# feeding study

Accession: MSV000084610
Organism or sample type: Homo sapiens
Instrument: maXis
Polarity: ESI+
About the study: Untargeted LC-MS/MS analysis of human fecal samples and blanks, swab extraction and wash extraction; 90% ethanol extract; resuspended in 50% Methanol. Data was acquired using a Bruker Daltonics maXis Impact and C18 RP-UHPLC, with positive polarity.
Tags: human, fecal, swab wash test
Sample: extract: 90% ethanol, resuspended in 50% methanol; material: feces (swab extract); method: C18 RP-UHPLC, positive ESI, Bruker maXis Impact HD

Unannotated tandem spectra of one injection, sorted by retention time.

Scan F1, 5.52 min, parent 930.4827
```text
133.0746 ... 100
177.0971 ... 50
89.0525 ... 48
124.0701 ... 32
102.0592 ... 23
146.0812 ... 22
155.0857 ... 14
87.0370 ... 14
221.1194 ... 12
168.0927 ... 10
131.0591 ... 9
175.0814 ... 9
117.0813 ... 8
80.0481 ... 7
```

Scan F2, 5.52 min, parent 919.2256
```text
133.0746 ... 100
89.0526 ... 50
177.0972 ... 49
124.0702 ... 33
102.0592 ... 24
146.0813 ... 22
155.0859 ... 15
87.0370 ... 13
221.1193 ... 13
131.0591 ... 10
168.0922 ... 9
175.0815 ... 9
117.0811 ... 9
80.0480 ... 8
```

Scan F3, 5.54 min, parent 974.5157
```text
133.0762 ... 100
89.0535 ... 53
177.0992 ... 53
124.0715 ... 28
146.0831 ... 21
102.0603 ... 21
87.0381 ... 15
221.1221 ... 15
155.0876 ... 13
168.0948 ... 11
131.0606 ... 9
175.0835 ... 9
117.0825 ... 9
80.0491 ... 7
```

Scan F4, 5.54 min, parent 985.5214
```text
133.0762 ... 100
177.0989 ... 52
89.0536 ... 50
124.0718 ... 27
146.0830 ... 21
102.0603 ... 20
221.1218 ... 15
87.0382 ... 14
155.0875 ... 13
131.0606 ... 10
175.0831 ... 10
168.0947 ... 10
117.0826 ... 9
134.0797 ... 7
```

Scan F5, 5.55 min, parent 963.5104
```text
133.0761 ... 100
177.0990 ... 49
89.0535 ... 48
124.0716 ... 27
146.0830 ... 21
102.0602 ... 20
87.0379 ... 13
221.1216 ... 13
155.0876 ... 13
168.0947 ... 10
117.0825 ... 9
131.0606 ... 9
175.0829 ... 9
134.0795 ... 7
```

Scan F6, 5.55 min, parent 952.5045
```text
133.0761 ... 100
177.0990 ... 51
89.0535 ... 48
124.0717 ... 27
146.0828 ... 20
102.0601 ... 19
221.1223 ... 14
87.0381 ... 14
155.0875 ... 12
168.0946 ... 11
175.0832 ... 9
131.0609 ... 9
117.0823 ... 9
199.1104 ... 6
```

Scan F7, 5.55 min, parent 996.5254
```text
133.0762 ... 100
177.0990 ... 55
89.0535 ... 49
124.0716 ... 26
146.0831 ... 21
102.0602 ... 18
221.1220 ... 15
87.0381 ... 14
155.0875 ... 12
168.0943 ... 10
117.0824 ... 10
175.0833 ... 10
131.0605 ... 9
134.0798 ... 7
```

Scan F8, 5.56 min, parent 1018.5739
```text
133.0809 ... 100
177.1053 ... 52
89.0568 ... 49
124.0759 ... 25
146.0884 ... 20
102.0639 ... 17
221.1298 ... 15
87.0412 ... 15
155.0931 ... 12
131.0651 ... 10
168.1008 ... 10
117.0866 ... 10
175.0895 ... 9
166.0836 ... 8
```

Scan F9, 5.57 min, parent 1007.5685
```text
133.0808 ... 100
177.1052 ... 53
89.0568 ... 48
124.0761 ... 25
146.0881 ... 18
221.1298 ... 17
102.0639 ... 17
87.0411 ... 14
155.0932 ... 11
117.0866 ... 10
175.0897 ... 9
131.0654 ... 9
168.1005 ... 9
144.0715 ... 8
```

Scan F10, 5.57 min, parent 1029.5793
```text
133.0808 ... 100
177.1052 ... 56
89.0567 ... 50
124.0758 ... 24
146.0882 ... 19
102.0638 ... 18
221.1297 ... 17
87.0412 ... 12
155.0931 ... 11
117.0870 ... 11
166.0835 ... 10
175.0896 ... 10
168.1007 ... 10
131.0655 ... 10
```

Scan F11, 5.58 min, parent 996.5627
```text
133.0809 ... 100
177.1052 ... 54
89.0567 ... 48
124.0761 ... 24
146.0881 ... 21
102.0641 ... 17
221.1299 ... 14
87.0412 ... 12
155.0930 ... 11
117.0868 ... 11
144.0712 ... 10
131.0648 ... 10
166.0840 ... 9
175.0893 ... 9
```

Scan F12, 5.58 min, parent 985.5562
```text
133.0809 ... 100
177.1052 ... 51
89.0566 ... 48
124.0762 ... 28
102.0638 ... 21
146.0879 ... 20
221.1299 ... 15
87.0410 ... 14
155.0929 ... 13
175.0893 ... 11
131.0651 ... 10
168.1001 ... 10
117.0866 ... 9
166.0829 ... 9
```

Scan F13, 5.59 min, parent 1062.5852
```text
133.0795 ... 100
177.1038 ... 54
89.0559 ... 50
124.0747 ... 20
146.0866 ... 16
87.0405 ... 15
221.1272 ... 15
144.0697 ... 14
102.0626 ... 13
166.0821 ... 12
175.0880 ... 10
188.0940 ... 10
117.0858 ... 9
168.0986 ... 9
```

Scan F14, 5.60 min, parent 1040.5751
```text
133.0795 ... 100
177.1039 ... 54
89.0557 ... 47
124.0745 ... 19
221.1270 ... 18
144.0699 ... 17
146.0872 ... 16
166.0821 ... 15
87.0398 ... 14
102.0633 ... 11
168.0990 ... 11
155.0914 ... 10
188.0934 ... 10
117.0854 ... 10
```

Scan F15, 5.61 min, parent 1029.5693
```text
133.0797 ... 100
177.1034 ... 52
89.0558 ... 50
124.0751 ... 24
221.1279 ... 18
146.0867 ... 16
166.0820 ... 15
102.0629 ... 15
144.0701 ... 13
188.0938 ... 11
87.0406 ... 10
117.0854 ... 10
168.0992 ... 9
175.0864 ... 8
```

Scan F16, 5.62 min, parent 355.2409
```text
147.1076 ... 100
135.1078 ... 90
355.2415 ... 76
215.1662 ... 73
159.1069 ... 70
107.0787 ... 69
133.0929 ... 67
121.0934 ... 67
161.1228 ... 67
149.1240 ... 58
109.0947 ... 57
175.1376 ... 53
105.0631 ... 52
119.0787 ... 51
```

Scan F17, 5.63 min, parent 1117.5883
```text
133.0779 ... 100
177.1013 ... 52
89.0548 ... 46
166.0803 ... 24
144.0686 ... 22
1117.5715 ... 19
124.0727 ... 15
221.1252 ... 13
146.0847 ... 13
210.1033 ... 12
117.0847 ... 10
188.0916 ... 10
87.0392 ... 10
175.0846 ... 10
```

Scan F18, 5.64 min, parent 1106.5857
```text
133.0778 ... 100
177.1010 ... 63
89.0541 ... 45
144.0683 ... 27
188.0921 ... 21
124.0733 ... 19
166.0793 ... 19
221.1246 ... 19
87.0394 ... 16
210.1041 ... 14
146.0846 ... 13
117.0834 ... 12
102.0613 ... 11
131.0630 ... 10
```

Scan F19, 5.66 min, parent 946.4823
```text
357.2676 ... 100
358.2710 ... 27
133.0818 ... 17
339.2584 ... 10
89.0570 ... 10
177.1059 ... 9
375.2780 ... 7
124.0775 ... 6
146.0890 ... 4
359.2757 ... 3
144.0719 ... 3
166.0843 ... 3
102.0640 ... 3
87.0418 ... 3
```

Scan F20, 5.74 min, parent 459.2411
```text
162.1089 ... 100
298.1401 ... 12
181.0791 ... 12
123.0402 ... 11
163.1104 ... 10
183.0579 ... 9
123.0764 ... 8
400.1667 ... 8
255.1145 ... 7
157.0147 ... 7
197.0747 ... 7
115.0719 ... 6
149.0939 ... 6
329.1467 ... 5
```

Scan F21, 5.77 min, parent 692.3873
```text
133.0814 ... 100
177.1057 ... 61
89.0569 ... 55
102.0641 ... 34
144.0715 ... 33
124.0756 ... 29
166.0840 ... 27
188.0963 ... 26
221.1306 ... 16
87.0417 ... 16
210.1078 ... 16
146.0886 ... 16
73.0266 ... 15
254.1335 ... 12
```

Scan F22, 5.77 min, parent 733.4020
```text
133.0812 ... 100
89.0570 ... 61
177.1058 ... 57
124.0764 ... 36
102.0643 ... 30
144.0715 ... 21
146.0887 ... 20
166.0844 ... 20
221.1294 ... 17
87.0408 ... 15
80.0523 ... 12
73.0264 ... 12
155.0933 ... 9
168.1012 ... 8
```

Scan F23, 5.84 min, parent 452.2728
```text
194.1169 ... 100
307.1993 ... 31
279.2039 ... 15
209.0783 ... 14
239.1387 ... 11
195.1184 ... 10
267.1192 ... 5
89.0616 ... 5
137.0618 ... 3
196.1285 ... 3
308.2043 ... 3
179.0659 ... 3
137.0957 ... 3
123.0409 ... 3
```

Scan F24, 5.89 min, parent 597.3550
```text
180.0994 ... 100
181.1022 ... 12
303.1660 ... 12
133.0845 ... 7
89.0588 ... 6
124.0776 ... 4
177.1095 ... 4
305.1802 ... 4
73.0283 ... 3
102.0660 ... 3
304.1692 ... 3
470.2572 ... 2
166.0865 ... 2
80.0542 ... 2
```

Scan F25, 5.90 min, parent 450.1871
```text
362.1371 ... 100
266.0452 ... 78
290.1163 ... 62
280.0597 ... 44
292.0601 ... 40
408.1414 ... 37
336.1224 ... 30
363.1389 ... 21
240.0280 ... 16
316.1332 ... 16
291.1217 ... 11
361.1278 ... 11
318.1173 ... 10
344.1291 ... 10
```

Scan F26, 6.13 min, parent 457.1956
```text
413.2573 ... 100
414.2621 ... 45
123.0397 ... 27
123.0778 ... 15
209.0757 ... 12
197.0733 ... 11
121.0609 ... 11
137.0530 ... 10
455.2188 ... 9
267.1145 ... 9
183.0598 ... 8
165.0850 ... 8
269.1329 ... 8
163.0739 ... 7
```

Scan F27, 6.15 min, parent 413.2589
```text
413.2571 ... 100
123.0399 ... 11
209.0751 ... 8
255.1162 ... 6
123.0786 ... 5
157.0145 ... 4
135.1127 ... 4
139.0052 ... 4
221.1137 ... 3
235.0888 ... 2
211.0906 ... 2
207.0948 ... 2
223.0884 ... 2
169.0845 ... 2
```

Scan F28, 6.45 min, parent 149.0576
```text
105.0325 ... 100
77.0383 ... 25
149.0579 ... 13
95.0483 ... 8
106.0345 ... 5
62.9854 ... 2
95.0865 ... 2
124.0150 ... 2
```

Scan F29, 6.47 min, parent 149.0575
```text
105.0320 ... 100
77.0381 ... 28
149.0582 ... 13
95.0472 ... 13
106.0351 ... 6
124.0142 ... 5
96.9940 ... 5
```

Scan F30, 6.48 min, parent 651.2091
```text
337.0999 ... 100
338.1036 ... 22
133.0842 ... 13
123.0400 ... 12
181.0803 ... 8
341.1515 ... 8
209.0742 ... 7
124.0784 ... 7
255.1169 ... 6
89.0591 ... 6
177.1086 ... 6
137.0551 ... 6
166.0901 ... 5
102.0667 ... 5
```

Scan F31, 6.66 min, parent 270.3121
```text
270.3113 ... 100
186.2189 ... 29
102.1274 ... 4
187.2220 ... 3
184.2054 ... 2
123.0782 ... 2
109.0996 ... 1
95.0843 ... 1
109.0640 ... 1
97.0624 ... 1
149.1282 ... 1
107.0827 ... 1
151.0725 ... 1
112.9903 ... 1
```

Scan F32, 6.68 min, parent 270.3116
```text
270.3115 ... 100
186.2192 ... 36
187.2220 ... 5
184.2022 ... 5
102.1275 ... 2
111.0433 ... 1
85.1000 ... 1
149.1313 ... 1
100.1100 ... 1
95.0844 ... 1
149.0913 ... 1
137.0959 ... 1
153.0219 ... 1
123.0790 ... 1
```

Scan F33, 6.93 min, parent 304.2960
```text
212.2346 ... 100
91.0535 ... 95
304.2958 ... 73
213.2371 ... 12
92.0567 ... 6
65.0388 ... 1
```

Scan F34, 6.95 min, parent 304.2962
```text
91.0535 ... 100
212.2348 ... 99
304.2959 ... 68
213.2383 ... 13
92.0568 ... 8
214.2416 ... 1
```

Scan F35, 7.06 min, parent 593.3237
```text
301.1508 ... 100
180.0998 ... 49
302.1552 ... 16
299.1362 ... 7
123.0388 ... 6
197.0753 ... 4
237.1066 ... 4
193.0807 ... 3
181.1009 ... 3
181.0846 ... 3
300.1422 ... 3
179.0670 ... 3
137.0547 ... 3
591.4050 ... 3
```

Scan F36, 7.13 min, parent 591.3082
```text
301.1512 ... 100
180.0998 ... 38
302.1556 ... 17
303.1657 ... 11
299.1371 ... 10
466.2288 ... 7
181.1027 ... 4
255.1202 ... 3
123.0399 ... 3
329.1541 ... 3
137.0584 ... 3
123.0793 ... 3
181.0811 ... 2
295.1474 ... 2
```

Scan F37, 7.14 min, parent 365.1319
```text
365.1308 ... 100
193.0839 ... 10
181.0821 ... 9
237.1079 ... 8
97.0650 ... 7
363.1787 ... 7
209.0783 ... 6
133.1025 ... 6
195.0991 ... 6
93.0707 ... 6
121.1006 ... 6
307.1404 ... 6
161.0933 ... 6
139.0064 ... 5
```

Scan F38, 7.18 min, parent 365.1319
```text
365.1306 ... 100
121.0975 ... 13
193.0844 ... 11
121.0592 ... 11
181.0838 ... 10
107.0831 ... 9
363.2138 ... 7
192.0719 ... 7
191.0639 ... 7
223.0917 ... 6
179.1031 ... 6
263.1240 ... 6
243.0938 ... 6
237.1095 ... 6
```

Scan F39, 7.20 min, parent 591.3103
```text
301.1514 ... 100
180.0998 ... 37
302.1544 ... 18
303.1652 ... 10
466.2278 ... 7
181.1034 ... 4
299.1362 ... 2
304.1697 ... 2
273.1566 ... 2
467.2317 ... 2
124.0750 ... 1
```

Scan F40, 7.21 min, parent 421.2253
```text
421.2257 ... 100
321.1386 ... 68
221.0530 ... 34
146.9801 ... 33
123.0796 ... 25
193.0775 ... 13
419.2331 ... 13
139.0045 ... 12
123.0421 ... 11
97.0651 ... 11
251.1236 ... 10
419.2719 ... 10
203.0430 ... 10
137.0936 ... 9
```

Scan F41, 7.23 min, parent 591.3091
```text
301.1515 ... 100
180.0997 ... 39
302.1545 ... 20
303.1657 ... 15
466.2285 ... 8
299.1362 ... 4
181.1032 ... 4
304.1704 ... 2
467.2322 ... 2
123.0411 ... 2
124.0743 ... 2
273.1591 ... 1
365.1336 ... 1
329.1551 ... 1
```

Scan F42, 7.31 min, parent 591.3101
```text
301.1516 ... 100
180.1001 ... 42
302.1549 ... 23
299.1352 ... 18
303.1648 ... 14
466.2298 ... 7
181.1026 ... 6
300.1384 ... 6
123.0413 ... 5
329.1520 ... 3
304.1710 ... 3
467.2332 ... 3
197.0765 ... 3
255.1173 ... 3
```

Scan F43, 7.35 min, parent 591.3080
```text
301.1512 ... 100
180.1003 ... 51
302.1555 ... 20
299.1355 ... 20
303.1660 ... 16
123.0421 ... 10
137.0560 ... 8
466.2288 ... 8
329.1537 ... 6
300.1393 ... 5
181.1028 ... 5
255.1177 ... 5
311.1439 ... 4
123.0796 ... 4
```

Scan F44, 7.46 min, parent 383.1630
```text
123.0405 ... 100
255.1182 ... 61
123.0783 ... 61
137.0576 ... 59
209.0757 ... 51
237.1079 ... 48
183.0621 ... 47
121.1001 ... 46
121.0608 ... 45
193.0821 ... 42
177.0856 ... 42
179.0663 ... 41
97.0646 ... 36
253.1031 ... 31
```

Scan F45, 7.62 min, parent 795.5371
```text
795.5346 ... 100
123.0405 ... 4
137.0569 ... 4
197.0768 ... 3
255.1166 ... 2
123.0797 ... 2
367.1690 ... 2
211.0935 ... 2
237.1104 ... 2
209.0759 ... 2
179.0666 ... 2
295.1485 ... 2
459.2104 ... 2
133.0852 ... 2
```

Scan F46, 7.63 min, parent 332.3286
```text
240.2662 ... 100
332.3277 ... 91
91.0538 ... 73
241.2688 ... 16
92.0573 ... 5
109.0641 ... 3
169.0838 ... 3
123.0777 ... 2
157.0156 ... 2
93.0695 ... 2
275.1240 ... 2
121.1025 ... 2
107.0862 ... 2
242.2678 ... 2
```

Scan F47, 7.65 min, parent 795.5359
```text
795.5360 ... 100
181.0806 ... 3
123.0408 ... 3
137.0558 ... 2
209.0777 ... 2
255.1194 ... 2
193.0824 ... 2
197.0775 ... 1
211.0947 ... 1
237.1078 ... 1
793.4005 ... 1
195.0967 ... 1
251.1224 ... 1
251.0836 ... 1
```

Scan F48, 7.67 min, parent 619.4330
```text
619.4336 ... 100
540.0024 ... 12
477.9843 ... 5
558.0143 ... 4
475.9901 ... 3
393.9685 ... 2
455.9816 ... 2
413.9728 ... 2
415.9661 ... 2
329.1548 ... 1
331.9487 ... 1
209.0774 ... 1
197.0782 ... 1
351.9570 ... 1
```

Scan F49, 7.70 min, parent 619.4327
```text
619.4335 ... 100
540.0012 ... 9
558.0099 ... 4
477.9882 ... 3
393.9690 ... 3
475.9872 ... 2
455.9800 ... 2
123.0393 ... 1
251.1234 ... 1
415.9709 ... 1
197.0766 ... 1
331.9520 ... 1
413.9770 ... 1
209.0779 ... 1
```

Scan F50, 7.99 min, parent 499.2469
```text
123.0405 ... 100
123.0800 ... 89
237.1078 ... 73
197.0789 ... 70
137.0571 ... 67
223.0937 ... 67
181.0823 ... 66
255.1202 ... 63
209.0762 ... 58
195.0984 ... 58
253.1362 ... 56
139.0731 ... 56
497.2616 ... 53
193.0821 ... 53
```

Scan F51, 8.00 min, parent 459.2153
```text
457.3472 ... 100
197.0762 ... 34
255.1186 ... 28
181.0818 ... 23
137.0569 ... 23
123.0413 ... 21
237.1071 ... 21
183.0621 ... 17
123.0802 ... 15
97.0645 ... 15
193.0818 ... 14
251.1251 ... 12
109.0646 ... 11
113.0602 ... 11
```

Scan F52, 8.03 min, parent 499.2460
```text
237.1073 ... 100
123.0408 ... 79
181.0825 ... 60
197.0754 ... 54
195.0970 ... 51
209.0761 ... 50
295.1490 ... 42
267.1162 ... 42
165.0521 ... 38
179.1038 ... 37
251.1222 ... 36
123.0787 ... 36
255.1198 ... 36
125.0187 ... 34
```

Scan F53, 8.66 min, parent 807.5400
```text
807.5413 ... 100
123.0412 ... 7
237.1101 ... 5
123.0800 ... 4
181.0837 ... 4
197.0773 ... 4
329.1586 ... 4
209.0768 ... 3
211.0942 ... 3
195.0999 ... 3
255.1202 ... 3
805.0132 ... 3
137.0553 ... 3
253.1023 ... 3
```

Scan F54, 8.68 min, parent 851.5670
```text
851.5667 ... 100
209.0779 ... 21
137.0564 ... 21
211.0943 ... 20
271.1172 ... 18
195.0991 ... 18
255.1201 ... 17
123.0417 ... 16
403.1947 ... 14
197.0801 ... 13
237.1097 ... 13
179.0684 ... 12
283.1160 ... 11
477.2306 ... 10
```

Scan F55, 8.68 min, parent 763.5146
```text
763.5142 ... 100
123.0420 ... 4
209.0782 ... 4
403.1920 ... 4
197.0785 ... 4
255.1175 ... 4
181.0833 ... 3
385.1832 ... 3
387.1932 ... 3
179.1089 ... 3
137.0580 ... 2
415.1895 ... 2
760.9882 ... 2
237.1104 ... 2
```

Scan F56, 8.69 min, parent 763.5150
```text
763.5159 ... 100
255.1207 ... 4
760.4838 ... 4
197.0783 ... 3
403.1938 ... 3
123.0421 ... 3
209.0789 ... 3
137.0574 ... 3
329.1570 ... 3
385.1806 ... 3
387.1948 ... 3
195.0990 ... 2
237.1080 ... 2
181.0829 ... 2
```

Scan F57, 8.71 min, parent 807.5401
```text
807.5400 ... 100
197.0770 ... 35
123.0418 ... 27
237.1077 ... 25
195.0984 ... 25
181.0829 ... 21
311.1461 ... 21
251.1241 ... 20
255.1208 ... 18
209.0800 ... 17
123.0819 ... 16
403.1927 ... 15
223.0942 ... 15
211.0938 ... 14
```

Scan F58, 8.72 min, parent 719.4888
```text
719.4877 ... 100
123.0410 ... 5
197.0772 ... 4
137.0568 ... 3
255.1190 ... 3
716.4587 ... 3
716.9560 ... 3
195.0977 ... 2
209.0785 ... 2
415.1924 ... 2
237.1094 ... 2
341.1561 ... 2
385.1842 ... 2
717.4626 ... 2
```

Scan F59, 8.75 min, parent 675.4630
```text
675.4615 ... 100
123.0411 ... 8
329.1545 ... 8
197.0794 ... 7
181.0828 ... 6
255.1216 ... 5
195.0993 ... 5
123.0806 ... 4
209.0778 ... 4
137.0576 ... 3
237.1095 ... 3
267.1212 ... 3
311.1457 ... 3
223.0943 ... 3
```

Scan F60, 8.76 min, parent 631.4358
```text
631.4362 ... 100
329.1544 ... 14
123.0424 ... 9
181.0829 ... 7
197.0762 ... 7
311.1446 ... 6
137.0563 ... 6
209.0779 ... 6
237.1059 ... 6
255.1234 ... 5
341.1595 ... 5
629.3096 ... 5
323.1460 ... 4
223.0939 ... 4
```

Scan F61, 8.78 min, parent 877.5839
```text
877.5822 ... 100
197.0773 ... 11
181.0842 ... 8
123.0413 ... 8
237.1086 ... 7
209.0779 ... 6
137.0586 ... 5
443.2231 ... 5
269.1377 ... 5
875.4529 ... 5
253.1074 ... 5
267.1201 ... 5
123.0801 ... 5
255.1208 ... 5
```

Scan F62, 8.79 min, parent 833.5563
```text
833.5559 ... 100
137.0576 ... 6
197.0775 ... 6
123.0415 ... 5
181.0830 ... 5
237.1091 ... 5
831.5283 ... 4
831.4189 ... 4
403.1974 ... 4
209.0772 ... 4
195.0988 ... 4
123.0794 ... 3
831.4646 ... 3
832.0410 ... 3
```

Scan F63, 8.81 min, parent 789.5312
```text
789.5310 ... 100
123.0421 ... 4
197.0789 ... 4
255.1192 ... 3
237.1089 ... 3
415.1947 ... 3
209.0782 ... 2
787.5013 ... 2
787.4016 ... 2
385.1826 ... 2
193.0856 ... 2
787.4342 ... 2
181.0830 ... 2
443.2207 ... 2
```

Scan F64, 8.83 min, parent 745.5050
```text
745.5047 ... 100
123.0413 ... 6
255.1190 ... 4
181.0843 ... 3
209.0769 ... 3
197.0783 ... 3
193.0851 ... 3
179.0670 ... 3
137.0573 ... 3
367.1709 ... 3
237.1093 ... 2
295.1476 ... 2
311.1425 ... 2
385.1819 ... 2
```

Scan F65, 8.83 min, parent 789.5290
```text
789.5320 ... 100
209.0788 ... 8
787.4997 ... 8
415.1946 ... 7
197.0772 ... 7
123.0410 ... 7
788.0084 ... 6
253.1032 ... 6
195.1005 ... 6
369.1839 ... 5
787.4343 ... 5
137.0569 ... 5
237.1068 ... 5
267.1191 ... 5
```

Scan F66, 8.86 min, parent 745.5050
```text
745.5027 ... 100
123.0412 ... 14
181.0832 ... 11
209.0764 ... 8
137.0563 ... 8
195.0996 ... 7
197.0782 ... 6
255.1220 ... 6
211.0958 ... 6
743.1628 ... 6
223.0952 ... 6
385.1829 ... 6
237.1073 ... 5
387.1976 ... 5
```

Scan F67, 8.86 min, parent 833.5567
```text
833.5569 ... 100
197.0782 ... 9
195.0982 ... 7
123.0413 ... 7
255.1185 ... 7
181.0851 ... 5
211.0958 ... 5
137.0554 ... 5
237.1085 ... 5
831.2188 ... 5
209.0760 ... 5
415.1945 ... 5
269.1382 ... 4
831.7166 ... 4
```

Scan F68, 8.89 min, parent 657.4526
```text
657.4528 ... 100
137.0570 ... 21
209.0788 ... 17
123.0412 ... 15
329.1571 ... 14
197.0779 ... 10
181.0821 ... 10
255.1194 ... 10
295.1515 ... 9
385.1865 ... 9
341.1537 ... 8
195.0988 ... 7
223.0912 ... 7
237.1101 ... 6
```

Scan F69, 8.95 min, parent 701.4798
```text
701.4810 ... 100
123.0418 ... 32
255.1190 ... 20
137.0575 ... 19
209.0789 ... 19
181.0840 ... 17
237.1112 ... 16
195.0996 ... 16
267.1195 ... 15
329.1557 ... 15
197.0789 ... 15
341.1553 ... 15
699.3496 ... 14
385.1820 ... 14
```

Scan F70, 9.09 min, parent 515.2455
```text
513.3147 ... 100
123.0407 ... 75
181.0827 ... 65
255.1190 ... 45
197.0783 ... 44
209.0776 ... 35
267.1206 ... 34
137.0573 ... 33
237.1086 ... 32
123.0791 ... 30
311.1443 ... 29
97.0641 ... 24
139.0743 ... 23
211.0947 ... 22
```

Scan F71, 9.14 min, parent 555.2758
```text
123.0416 ... 100
295.1518 ... 53
181.0822 ... 51
237.1103 ... 43
552.6354 ... 40
209.0779 ... 38
197.0783 ... 38
251.1257 ... 36
223.0940 ... 35
137.0573 ... 32
309.1311 ... 31
195.1009 ... 30
295.1149 ... 29
123.0802 ... 28
```

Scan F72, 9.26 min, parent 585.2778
```text
299.1396 ... 100
300.1419 ... 18
301.1532 ... 14
123.0419 ... 9
329.1573 ... 7
209.0774 ... 7
137.0573 ... 6
181.0825 ... 5
123.0812 ... 5
341.1558 ... 5
295.1519 ... 4
325.1614 ... 4
267.1195 ... 4
211.0919 ... 3
```

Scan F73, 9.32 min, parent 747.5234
```text
747.5213 ... 100
123.0419 ... 14
329.1567 ... 9
197.0798 ... 8
255.1181 ... 8
181.0841 ... 8
137.0585 ... 7
385.1855 ... 7
195.0983 ... 6
237.1098 ... 5
209.0800 ... 5
253.1064 ... 5
223.0956 ... 4
403.1928 ... 4
```

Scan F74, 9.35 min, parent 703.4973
```text
703.4963 ... 100
209.0789 ... 18
197.0789 ... 16
329.1566 ... 16
255.1208 ... 15
123.0414 ... 14
181.0838 ... 13
195.0992 ... 12
341.1572 ... 12
385.1811 ... 11
137.0594 ... 11
271.1151 ... 9
253.1036 ... 8
699.9763 ... 8
```

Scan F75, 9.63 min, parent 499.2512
```text
123.0423 ... 100
237.1106 ... 62
181.0841 ... 51
209.0777 ... 43
235.1310 ... 40
195.0990 ... 39
223.0943 ... 39
137.0570 ... 37
193.0847 ... 33
255.1195 ... 33
197.0789 ... 28
123.0807 ... 28
121.0616 ... 27
251.1251 ... 26
```

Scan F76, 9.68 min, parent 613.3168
```text
329.1588 ... 100
209.0784 ... 87
137.0582 ... 72
123.0420 ... 71
237.1102 ... 63
181.0843 ... 57
311.1487 ... 56
255.1210 ... 53
195.0994 ... 52
197.0776 ... 45
251.1266 ... 42
123.0807 ... 42
253.1044 ... 42
341.1561 ... 39
```

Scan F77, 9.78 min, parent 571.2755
```text
181.0829 ... 100
123.0419 ... 97
329.1571 ... 89
197.0786 ... 81
137.0585 ... 79
255.1197 ... 75
209.0792 ... 67
237.1089 ... 60
195.0980 ... 60
123.0805 ... 54
311.1443 ... 53
267.1206 ... 49
313.1615 ... 48
251.0885 ... 47
```

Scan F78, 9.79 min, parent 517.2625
```text
515.4421 ... 100
123.0422 ... 68
181.0842 ... 56
255.1196 ... 52
197.0778 ... 46
237.1116 ... 42
137.0578 ... 40
123.0807 ... 37
195.1001 ... 33
183.0630 ... 27
209.0784 ... 27
269.1376 ... 21
271.1151 ... 18
253.1366 ... 17
```

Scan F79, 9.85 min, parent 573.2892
```text
123.0420 ... 100
329.1571 ... 100
571.4666 ... 98
181.0848 ... 78
237.1127 ... 65
255.1210 ... 64
197.0779 ... 56
195.0995 ... 55
311.1457 ... 50
137.0575 ... 47
123.0809 ... 46
313.1626 ... 39
573.2924 ... 36
183.0622 ... 32
```

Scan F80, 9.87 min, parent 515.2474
```text
181.0840 ... 100
123.0421 ... 82
195.0995 ... 72
255.1214 ... 69
237.1100 ... 61
209.0785 ... 48
123.0806 ... 47
137.0574 ... 45
251.1239 ... 39
253.1045 ... 39
197.0784 ... 37
283.2621 ... 34
513.2614 ... 33
253.1411 ... 32
```

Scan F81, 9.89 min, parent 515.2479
```text
123.0421 ... 100
181.0835 ... 55
195.1005 ... 55
255.1192 ... 53
137.0585 ... 48
267.1210 ... 43
209.0771 ... 42
197.0778 ... 40
237.1117 ... 39
223.0940 ... 35
123.0803 ... 30
513.2645 ... 26
256.2645 ... 26
193.0826 ... 26
```

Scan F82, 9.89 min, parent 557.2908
```text
123.0420 ... 100
181.0848 ... 76
137.0579 ... 51
237.1112 ... 50
209.0789 ... 49
255.1217 ... 47
195.0992 ... 44
311.1469 ... 42
295.1166 ... 41
179.0681 ... 40
555.3073 ... 40
197.0789 ... 40
193.0846 ... 37
223.0932 ... 33
```

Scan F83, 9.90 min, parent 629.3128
```text
329.1569 ... 100
123.0417 ... 85
137.0568 ... 80
181.0846 ... 70
255.1198 ... 60
197.0788 ... 60
341.1584 ... 55
209.0795 ... 50
311.1465 ... 49
253.1056 ... 48
237.1101 ... 46
325.1633 ... 45
195.0994 ... 41
267.1201 ... 41
```

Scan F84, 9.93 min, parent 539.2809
```text
282.2811 ... 100
123.0424 ... 83
237.1093 ... 72
181.0840 ... 62
123.0819 ... 57
193.0841 ... 51
295.1489 ... 46
195.1000 ... 45
251.1266 ... 44
209.0809 ... 44
235.1313 ... 43
137.0581 ... 42
295.1168 ... 41
223.0923 ... 40
```

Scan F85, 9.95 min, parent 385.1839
```text
255.1198 ... 100
183.0630 ... 75
123.0416 ... 72
123.0806 ... 41
179.0679 ... 34
181.0843 ... 32
197.0794 ... 31
121.0631 ... 27
137.0569 ... 25
179.1065 ... 24
385.1787 ... 20
97.0633 ... 20
253.1065 ... 20
165.0535 ... 20
```

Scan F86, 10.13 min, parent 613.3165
```text
123.0418 ... 100
209.0801 ... 68
181.0842 ... 59
137.0569 ... 58
255.1207 ... 58
329.1586 ... 50
237.1105 ... 49
195.0998 ... 48
295.1538 ... 48
197.0784 ... 47
253.1055 ... 44
341.1609 ... 42
193.0847 ... 39
313.1642 ... 38
```

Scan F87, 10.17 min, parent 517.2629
```text
515.4453 ... 100
123.0420 ... 54
255.1196 ... 34
181.0841 ... 32
197.0793 ... 31
237.1115 ... 28
195.1000 ... 25
137.0575 ... 24
517.2640 ... 20
177.0895 ... 19
121.1017 ... 18
223.0950 ... 18
209.0789 ... 18
179.0679 ... 18
```

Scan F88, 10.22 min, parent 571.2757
```text
123.0419 ... 100
329.1586 ... 96
181.0841 ... 90
197.0791 ... 87
137.0588 ... 72
237.1106 ... 70
195.1008 ... 53
183.0635 ... 52
255.1203 ... 50
209.0801 ... 49
311.1465 ... 49
295.1515 ... 49
313.1621 ... 48
325.1632 ... 47
```

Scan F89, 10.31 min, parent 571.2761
```text
123.0419 ... 100
209.0792 ... 77
237.1107 ... 72
329.1596 ... 60
195.0988 ... 58
181.0845 ... 58
197.0786 ... 55
123.0813 ... 52
137.0585 ... 49
255.1208 ... 41
311.1501 ... 39
179.1064 ... 33
267.1215 ... 32
183.0641 ... 31
```

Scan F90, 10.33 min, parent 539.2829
```text
282.2793 ... 100
181.0851 ... 69
237.1108 ... 60
123.0420 ... 52
123.0805 ... 47
295.1523 ... 46
195.1007 ... 41
179.1063 ... 38
193.0841 ... 37
137.0574 ... 35
235.1327 ... 32
295.1180 ... 31
209.0787 ... 31
293.1376 ... 30
```

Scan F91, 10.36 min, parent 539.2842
```text
282.2813 ... 100
123.0428 ... 53
237.1097 ... 51
123.0812 ... 45
181.0851 ... 43
195.1006 ... 39
295.1534 ... 39
193.0836 ... 36
283.2829 ... 32
267.1197 ... 30
209.0808 ... 27
279.1201 ... 26
251.1270 ... 26
295.1150 ... 25
```
